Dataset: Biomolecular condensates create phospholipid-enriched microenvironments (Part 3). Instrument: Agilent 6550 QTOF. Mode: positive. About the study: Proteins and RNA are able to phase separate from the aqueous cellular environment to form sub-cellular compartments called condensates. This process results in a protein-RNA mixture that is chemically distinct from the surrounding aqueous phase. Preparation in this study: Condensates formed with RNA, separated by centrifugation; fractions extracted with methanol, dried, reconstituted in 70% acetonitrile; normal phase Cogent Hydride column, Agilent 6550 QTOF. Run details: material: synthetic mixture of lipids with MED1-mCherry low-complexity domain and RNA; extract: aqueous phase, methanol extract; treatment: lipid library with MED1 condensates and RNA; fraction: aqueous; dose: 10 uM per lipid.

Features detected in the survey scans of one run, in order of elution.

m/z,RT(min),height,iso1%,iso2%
399.323,9.33,1.4e4,-,-
387.284,9.33,9.8e3,-,-
381.239,9.33,8.2e3,-,-
451.216,9.33,6.9e3,-,-
245.180,9.33,6.8e3,-,-
412.282,9.35,5.1e4,-,-
505.472,9.35,4.8e4,34,-
446.260,9.35,1.6e4,-,-
359.252,9.35,9.6e3,-,-
814.500,9.35,8.3e3,-,-
487.293,9.35,7.5e3,-,-
379.183,9.36,3.4e4,-,-
784.490,9.36,3.4e4,41,-
382.441,9.36,1.2e4,-,-
354.012,9.38,3.4e4,-,-
356.011,9.38,1.7e4,-,-
401.262,9.38,1.7e4,-,-
858.330,9.38,1.5e4,-,-
239.108,9.39,2.6e4,-,-
588.297,9.45,4.6e4,-,-
660.118,9.46,2.5e4,-,-
655.124,9.49,3.0e4,-,-
306.191,9.54,4.3e4,-,-
360.202,9.58,3.3e4,-,-
326.378,9.59,4.6e4,-,-
323.135,9.61,2.5e4,-,-
370.368,9.63,3.0e4,-,-
270.316,9.63,2.0e4,-,-
130.050,9.64,2.3e4,-,-
349.018,9.64,1.8e4,-,-
312.326,9.68,2.4e4,-,-
423.277,9.68,1.5e4,-,-
346.019,9.69,1.6e4,-,-
572.453,9.69,1.2e4,-,-
342.336,9.71,3.6e4,-,-
828.516,9.71,2.1e4,-,-
351.154,9.73,5.2e4,-,-
208.169,9.73,1.6e4,-,-
213.185,9.73,1.4e4,-,-
357.275,9.73,1.2e4,-,-
235.094,9.73,1.1e4,-,-
306.130,9.74,2.9e4,-,-
284.295,9.74,2.6e4,-,-
263.235,9.74,1.4e4,-,-
355.297,9.74,1.3e4,-,-
198.151,9.74,1.3e4,-,-
367.223,9.74,1.2e4,-,-
241.216,9.74,1.2e4,-,-
227.200,9.74,1.1e4,-,-
412.282,9.76,4.5e4,32,-
203.067,9.76,4.2e4,-,-
461.359,9.76,3.1e4,-,-
237.222,9.76,3.0e4,-,-
138.091,9.76,2.9e4,-,-
411.286,9.76,1.6e4,-,-
317.057,9.76,1.6e4,-,-
371.289,9.76,1.3e4,-,-
385.306,9.76,1.2e4,-,-
327.265,9.76,1.2e4,-,-
199.168,9.76,1.2e4,-,-
299.232,9.76,1.1e4,-,-
413.337,9.76,1.0e4,-,-
922.010,9.76,1.0e4,-,-
473.265,9.78,3.9e4,-,-
379.183,9.78,2.8e4,-,-
371.254,9.78,2.1e4,-,-
309.043,9.78,1.4e4,-,-
721.507,9.78,1.4e4,-,-
336.236,9.78,1.3e4,-,-
313.248,9.78,1.2e4,-,-
399.322,9.78,1.1e4,-,-
220.171,9.78,1.0e4,-,-
427.282,9.78,1.0e4,-,-
342.015,9.78,1.0e4,-,-
314.305,9.79,2.6e4,-,-
358.368,9.79,2.2e4,-,-
343.224,9.79,1.5e4,-,-
208.122,9.79,1.1e4,-,-
249.222,9.79,1.0e4,-,-
60.062,9.81,1.2e4,-,-
258.279,9.84,2.2e4,-,-
253.141,9.84,2.2e4,-,-
428.374,9.84,1.2e4,-,-
256.263,9.84,1.2e4,-,-
191.103,9.86,1.7e4,-,-
159.076,9.88,3.3e4,-,-
247.093,9.88,2.6e4,-,-
286.274,9.88,1.1e4,-,-
244.206,9.89,4.5e4,-,-
246.109,9.89,2.7e4,-,-
370.091,9.89,1.9e4,-,-
186.087,9.89,1.5e4,-,-
188.103,9.91,3.8e4,-,-
275.136,9.91,2.3e4,-,-
416.373,9.91,1.6e4,-,-
460.294,9.91,1.5e4,-,-
902.553,9.91,1.5e4,-,-
190.144,9.91,1.4e4,-,-
281.295,9.91,1.1e4,-,-
392.243,9.93,1.8e4,-,-
316.321,9.96,1.1e4,-,-
637.134,9.97,3.0e4,-,-
651.142,9.99,1.2e4,-,-
254.175,9.99,1.2e4,-,-
346.021,10.01,5.0e4,-,-
288.253,10.01,4.5e4,26,-
593.322,10.01,2.7e4,38,-
228.232,10.01,1.9e4,-,-
302.305,10.01,1.6e4,-,-
360.035,10.01,1.3e4,-,-
653.124,10.01,1.3e4,-,-
313.247,10.01,1.2e4,-,-
638.120,10.01,1.0e4,-,-
258.242,10.01,9.5e3,-,-
367.147,10.02,5.4e4,-,-
262.180,10.02,4.7e4,21,-
355.296,10.02,1.2e4,-,-
346.310,10.02,8.4e3,-,-
214.180,10.04,3.3e4,-,-
398.363,10.04,2.3e4,-,-
310.120,10.04,1.9e4,-,-
260.166,10.04,1.7e4,-,-
124.076,10.04,1.7e4,-,-
195.185,10.04,1.7e4,-,-
202.216,10.04,1.7e4,-,-
120.065,10.04,1.5e4,-,-
291.012,10.04,1.5e4,-,-
235.170,10.04,1.4e4,-,-
343.258,10.04,1.4e4,-,-
213.185,10.04,1.4e4,-,-
371.288,10.04,1.3e4,-,-
193.159,10.04,1.2e4,-,-
872.543,10.04,1.1e4,-,-
427.282,10.04,1.1e4,-,-
315.232,10.04,1.1e4,-,-
255.232,10.04,9.8e3,-,-
341.280,10.04,9.7e3,-,-
462.362,10.04,9.5e3,-,-
285.217,10.04,9.0e3,-,-
413.339,10.04,9.0e3,-,-
226.152,10.06,2.9e4,-,-
137.096,10.06,2.2e4,-,-
323.269,10.06,1.7e4,-,-
367.223,10.06,1.4e4,-,-
121.051,10.06,1.1e4,-,-
249.221,10.06,1.1e4,-,-
327.267,10.06,1.1e4,-,-
715.489,10.06,1.1e4,-,-
299.232,10.06,1.0e4,-,-
399.322,10.06,9.4e3,-,-
288.289,10.07,4.0e4,-,-
340.394,10.07,2.5e4,-,-
226.179,10.07,2.1e4,-,-
374.328,10.07,1.8e4,-,-
369.310,10.07,1.3e4,-,-
357.272,10.07,1.2e4,-,-
210.187,10.07,1.0e4,-,-
349.018,10.07,1.0e4,-,-
224.208,10.07,1.0e4,-,-
399.249,10.07,9.5e3,-,-
331.100,10.07,8.4e3,-,-
404.243,10.11,3.7e4,30,-
558.255,10.11,1.4e4,-,-
317.057,10.11,1.4e4,-,-
209.154,10.11,1.4e4,-,-
474.269,10.11,1.2e4,-,-
200.201,10.11,1.1e4,-,-
326.204,10.12,2.9e4,-,-
162.112,10.12,1.9e4,-,-
197.154,10.12,1.7e4,-,-
185.056,10.12,1.5e4,-,-
319.167,10.12,1.5e4,-,-
371.049,10.12,1.5e4,-,-
241.216,10.12,1.2e4,-,-
199.169,10.12,1.1e4,-,-
301.213,10.12,9.3e3,-,-
155.081,10.14,4.6e4,-,-
219.138,10.14,1.9e4,-,-
198.128,10.14,1.4e4,-,-
342.015,10.14,1.3e4,-,-
445.290,10.14,1.2e4,-,-
60.062,10.14,1.1e4,-,-
269.247,10.14,1.0e4,-,-
309.253,10.16,4.3e4,22,-
312.190,10.16,2.7e4,-,-
181.170,10.16,2.3e4,-,-
291.130,10.16,2.1e4,-,-
149.023,10.16,1.8e4,-,-
227.206,10.16,1.6e4,-,-
224.128,10.16,1.6e4,-,-
315.228,10.16,1.1e4,-,-
283.203,10.17,2.7e4,-,-
302.197,10.17,2.7e4,-,-
255.232,10.17,9.5e3,-,-
282.207,10.19,3.9e4,-,-
374.255,10.19,2.2e4,-,-
528.266,10.19,1.6e4,-,-
253.142,10.19,1.2e4,-,-
252.240,10.19,1.2e4,-,-
385.306,10.19,1.1e4,-,-
